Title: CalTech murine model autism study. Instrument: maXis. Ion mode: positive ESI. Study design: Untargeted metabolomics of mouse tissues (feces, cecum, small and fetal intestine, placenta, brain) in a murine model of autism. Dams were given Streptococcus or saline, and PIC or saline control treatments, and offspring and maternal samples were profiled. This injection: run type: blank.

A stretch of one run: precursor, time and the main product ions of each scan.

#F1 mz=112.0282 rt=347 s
112.029 | 1.00
100.022 | 0.12
99.023 | 0.14
97.028 | 0.45
96.991 | 0.07
94.067 | 0.08
93.020 | 0.07
89.013 | 0.10
88.024 | 0.11
79.020 | 0.07

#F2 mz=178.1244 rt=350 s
178.123 | 1.00
167.027 | 0.20
158.100 | 0.13
149.013 | 0.11
131.085 | 0.11
131.004 | 0.17
120.054 | 0.09
119.054 | 0.32
118.968 | 0.12
95.018 | 0.08

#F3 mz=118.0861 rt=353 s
118.086 | 1.00
107.025 | 0.08

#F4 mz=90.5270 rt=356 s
88.024 | 1.00
87.004 | 0.22
79.012 | 0.08

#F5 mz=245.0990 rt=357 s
245.101 | 1.00
239.039 | 0.11
221.149 | 0.10
219.078 | 0.10
203.996 | 0.11
198.112 | 0.15
182.948 | 0.10
130.999 | 0.22
98.974 | 0.11
74.975 | 0.14

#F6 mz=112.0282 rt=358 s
112.028 | 1.00
98.017 | 0.14
98.002 | 0.05
97.028 | 0.21
93.020 | 0.43
90.095 | 0.10
88.025 | 0.12
84.012 | 0.08
81.011 | 0.12

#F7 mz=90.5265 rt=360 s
88.117 | 0.07
88.024 | 1.00
79.522 | 0.04
79.017 | 0.34

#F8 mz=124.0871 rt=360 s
124.088 | 1.00
102.972 | 0.08
100.033 | 0.06
90.018 | 0.04

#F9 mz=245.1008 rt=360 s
245.102 | 1.00
242.132 | 0.14
227.025 | 0.12
221.155 | 0.19
212.149 | 0.28
205.995 | 0.10
194.132 | 0.14
188.100 | 0.13
177.014 | 0.13
131.007 | 0.10

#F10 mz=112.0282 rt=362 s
112.029 | 1.00
107.026 | 0.07
106.029 | 0.10
106.013 | 0.05
99.020 | 0.30
97.030 | 0.23
93.019 | 0.50
88.025 | 0.27
79.020 | 0.24

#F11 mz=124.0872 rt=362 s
124.088 | 1.00
115.960 | 0.09
99.028 | 0.10

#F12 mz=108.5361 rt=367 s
105.029 | 0.27
98.010 | 0.48
97.125 | 0.10
95.995 | 0.56
87.054 | 0.13
87.003 | 1.00
86.008 | 0.31

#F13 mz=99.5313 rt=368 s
98.020 | 0.28
97.028 | 1.00
96.013 | 0.34
87.006 | 0.38

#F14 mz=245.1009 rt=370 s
245.100 | 1.00
233.157 | 0.10
221.996 | 0.11
221.148 | 0.38
212.867 | 0.10
149.007 | 0.17
129.056 | 0.10
124.083 | 0.11
108.046 | 0.09
103.010 | 0.15

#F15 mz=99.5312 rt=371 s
98.009 | 0.21
97.028 | 0.32
96.131 | 0.14
96.009 | 1.00
90.948 | 0.50
87.004 | 0.21
86.950 | 0.17

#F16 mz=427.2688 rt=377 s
427.268 | 1.00
424.967 | 0.09
403.354 | 0.08
290.066 | 0.07
288.110 | 0.08
270.940 | 0.08
171.069 | 0.11
167.057 | 0.57
149.050 | 0.08
138.979 | 0.07

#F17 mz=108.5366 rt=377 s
107.025 | 0.30
98.018 | 0.25
96.008 | 0.50
93.023 | 0.24
87.004 | 1.00
86.004 | 0.28

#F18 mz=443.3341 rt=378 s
443.332 | 1.00
390.696 | 0.06
375.671 | 0.09
375.184 | 0.06
363.432 | 0.08
299.093 | 0.06
295.077 | 0.06
262.079 | 0.09
254.946 | 0.11
152.071 | 0.06

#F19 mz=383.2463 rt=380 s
324.770 | 0.73
316.832 | 0.90
235.076 | 0.63
235.044 | 0.93
228.000 | 0.68
191.024 | 0.73
181.035 | 0.78
146.046 | 1.00
131.001 | 0.85
107.014 | 0.71

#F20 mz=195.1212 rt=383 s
195.123 | 0.85
177.005 | 0.28
176.975 | 0.24
174.069 | 0.27
167.142 | 0.29
135.038 | 1.00
133.085 | 0.29
131.003 | 0.30
127.977 | 0.36
89.058 | 0.22

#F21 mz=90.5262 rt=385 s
88.023 | 1.00
87.005 | 0.14
85.519 | 0.09
79.020 | 0.19
76.515 | 0.11

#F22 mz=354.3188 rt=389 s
354.321 | 1.00
331.304 | 0.77
320.945 | 0.19
313.295 | 0.20
246.990 | 0.28
163.121 | 0.25
148.081 | 0.22
131.085 | 0.31
128.037 | 0.22
95.016 | 0.25

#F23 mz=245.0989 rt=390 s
245.099 | 1.00
221.146 | 0.18
209.012 | 0.09
194.137 | 0.13
187.984 | 0.14
160.945 | 0.12
154.934 | 0.12
148.065 | 0.12
124.086 | 0.24
98.969 | 0.14

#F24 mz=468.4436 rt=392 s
468.447 | 1.00
466.799 | 0.13
381.311 | 0.13
368.359 | 0.40
332.954 | 0.14
311.293 | 0.20
261.750 | 0.11
225.032 | 0.15
217.956 | 0.11
202.964 | 0.13

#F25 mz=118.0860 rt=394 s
118.086 | 1.00
117.963 | 0.03
117.025 | 0.05
117.007 | 0.10
116.978 | 0.03

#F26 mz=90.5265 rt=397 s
89.024 | 0.05
88.113 | 0.05
88.023 | 1.00
79.020 | 0.26

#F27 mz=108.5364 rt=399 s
105.006 | 0.22
99.038 | 0.11
98.862 | 0.13
98.015 | 0.16
96.010 | 1.00
95.012 | 0.38
87.002 | 0.67
77.001 | 0.09

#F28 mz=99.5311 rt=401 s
97.028 | 0.21
97.011 | 0.96
96.011 | 0.77
90.954 | 0.32
87.003 | 1.00

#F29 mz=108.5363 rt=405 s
104.013 | 0.21
99.010 | 0.10
98.014 | 0.40
96.011 | 1.00
87.005 | 0.43
86.007 | 0.12

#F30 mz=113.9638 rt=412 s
113.966 | 0.91
108.013 | 1.00
99.005 | 0.51
90.949 | 0.46
79.020 | 0.97

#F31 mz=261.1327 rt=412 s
261.132 | 1.00
229.225 | 0.13
227.054 | 0.10
184.991 | 0.09
152.999 | 0.08
120.859 | 0.12
119.037 | 0.10
115.036 | 0.09
108.052 | 0.10
95.015 | 0.09

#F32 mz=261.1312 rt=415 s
261.129 | 1.00
253.156 | 0.10
225.067 | 0.10
224.052 | 0.09
212.992 | 0.09
196.956 | 0.16
172.044 | 0.08
155.016 | 0.08
149.008 | 0.08
121.075 | 0.12

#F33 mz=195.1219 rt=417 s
195.120 | 1.00
172.988 | 0.10
167.072 | 0.13
159.013 | 0.09
155.969 | 0.10
152.070 | 0.13
135.042 | 0.57
100.995 | 0.09
80.952 | 0.11

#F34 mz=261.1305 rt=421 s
261.133 | 1.00
244.994 | 0.14
232.116 | 0.09
225.059 | 0.10
223.054 | 0.24
215.978 | 0.08
204.973 | 0.08
186.984 | 0.11
168.976 | 0.08
115.996 | 0.09

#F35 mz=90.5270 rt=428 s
88.116 | 0.09
88.023 | 1.00
87.003 | 0.24
79.019 | 0.39

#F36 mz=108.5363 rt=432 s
105.025 | 0.44
99.013 | 0.44
96.012 | 0.19
95.987 | 0.32
95.014 | 0.68
90.902 | 0.38
89.012 | 0.62
87.002 | 0.83
86.008 | 1.00

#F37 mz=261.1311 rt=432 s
261.130 | 1.00
248.966 | 0.11
245.172 | 0.08
213.965 | 0.10
186.984 | 0.15
166.999 | 0.10
163.030 | 0.10
159.077 | 0.08
150.974 | 0.07
132.985 | 0.08

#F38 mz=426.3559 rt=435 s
404.333 | 0.12
403.343 | 0.20
401.875 | 0.09
397.293 | 0.09
240.119 | 0.09
220.019 | 0.09
174.998 | 0.13
167.054 | 1.00
149.044 | 0.49
133.050 | 0.15

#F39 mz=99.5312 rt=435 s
97.009 | 0.43
96.009 | 1.00
93.057 | 0.18
90.949 | 0.19
88.024 | 0.26
87.004 | 0.47
81.058 | 0.16
79.013 | 0.32

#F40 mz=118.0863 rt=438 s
118.117 | 0.05
118.086 | 1.00
117.016 | 0.12
116.972 | 0.11

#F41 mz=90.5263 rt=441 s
88.025 | 1.00
88.004 | 0.20
87.003 | 0.12

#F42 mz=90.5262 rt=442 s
88.023 | 1.00
87.007 | 0.12

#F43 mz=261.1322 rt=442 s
261.132 | 1.00
259.117 | 0.04
245.132 | 0.05
242.088 | 0.10
225.023 | 0.09
208.963 | 0.07
202.111 | 0.08
129.052 | 0.06
109.105 | 0.13

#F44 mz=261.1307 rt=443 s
261.132 | 1.00
244.061 | 0.06
242.868 | 0.06
219.132 | 0.07
207.009 | 0.15
166.976 | 0.07
149.014 | 0.10
132.019 | 0.07
131.007 | 0.11
103.013 | 0.08

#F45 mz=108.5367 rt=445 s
96.009 | 1.00
95.012 | 0.91
93.020 | 0.53
87.003 | 0.85

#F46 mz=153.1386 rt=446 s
153.140 | 1.00
140.091 | 0.06
130.013 | 0.09
97.028 | 0.10

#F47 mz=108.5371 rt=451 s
103.956 | 0.17
99.042 | 0.15
98.014 | 1.00
96.011 | 0.22
93.056 | 0.25
87.004 | 0.46

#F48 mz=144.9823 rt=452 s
144.982 | 1.00
133.035 | 0.07
131.958 | 0.07
130.085 | 0.11
127.070 | 0.09
123.965 | 0.05
122.018 | 0.07
121.966 | 0.77
121.028 | 0.17

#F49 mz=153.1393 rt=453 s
153.138 | 1.00
131.982 | 0.08
97.064 | 0.05

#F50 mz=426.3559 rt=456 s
426.360 | 0.25
404.338 | 0.21
403.344 | 0.21
387.777 | 0.15
288.926 | 0.24
169.052 | 0.26
168.057 | 0.28
167.056 | 1.00
149.044 | 0.67
80.945 | 0.18

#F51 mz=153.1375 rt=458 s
153.139 | 1.00
123.051 | 0.09
118.945 | 0.09

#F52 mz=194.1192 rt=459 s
194.120 | 1.00
191.120 | 0.11
177.008 | 0.14
173.985 | 0.17
150.985 | 0.08
136.047 | 0.24
135.042 | 0.54
111.115 | 0.18
93.045 | 0.14
87.041 | 0.13

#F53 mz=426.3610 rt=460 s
426.366 | 0.14
403.344 | 0.39
383.249 | 0.07
169.053 | 0.09
168.054 | 0.21
167.056 | 1.00
150.056 | 0.11
149.046 | 0.59
149.024 | 0.09
80.948 | 0.13

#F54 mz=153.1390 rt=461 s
153.138 | 1.00
119.017 | 0.08

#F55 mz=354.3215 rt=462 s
354.319 | 0.68
343.282 | 0.11
332.307 | 0.50
331.302 | 1.00
330.970 | 0.12
313.290 | 0.20
295.277 | 0.14
227.090 | 0.11
135.086 | 0.12
131.088 | 0.13

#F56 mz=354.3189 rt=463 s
354.317 | 1.00
351.228 | 0.12
349.315 | 0.16
332.296 | 0.22
331.300 | 0.99
251.095 | 0.11
179.146 | 0.13
131.091 | 0.15
77.006 | 0.29
75.026 | 0.13

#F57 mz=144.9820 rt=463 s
144.983 | 0.41
135.976 | 0.11
131.961 | 0.05
128.083 | 0.10
121.966 | 1.00
103.097 | 0.09
103.053 | 0.11
79.019 | 0.12

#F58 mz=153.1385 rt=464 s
153.140 | 1.00
135.045 | 0.05
128.986 | 0.11

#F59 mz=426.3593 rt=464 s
426.365 | 0.29
405.332 | 0.17
404.340 | 0.16
403.345 | 0.13
334.959 | 0.13
326.780 | 0.16
168.057 | 0.25
167.057 | 0.65
167.038 | 0.15
149.049 | 1.00

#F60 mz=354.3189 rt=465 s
354.322 | 1.00
345.110 | 0.08
343.279 | 0.08
332.307 | 0.55
331.304 | 0.84
316.102 | 0.09
314.289 | 0.10
184.072 | 0.08
149.018 | 0.08
131.089 | 0.08
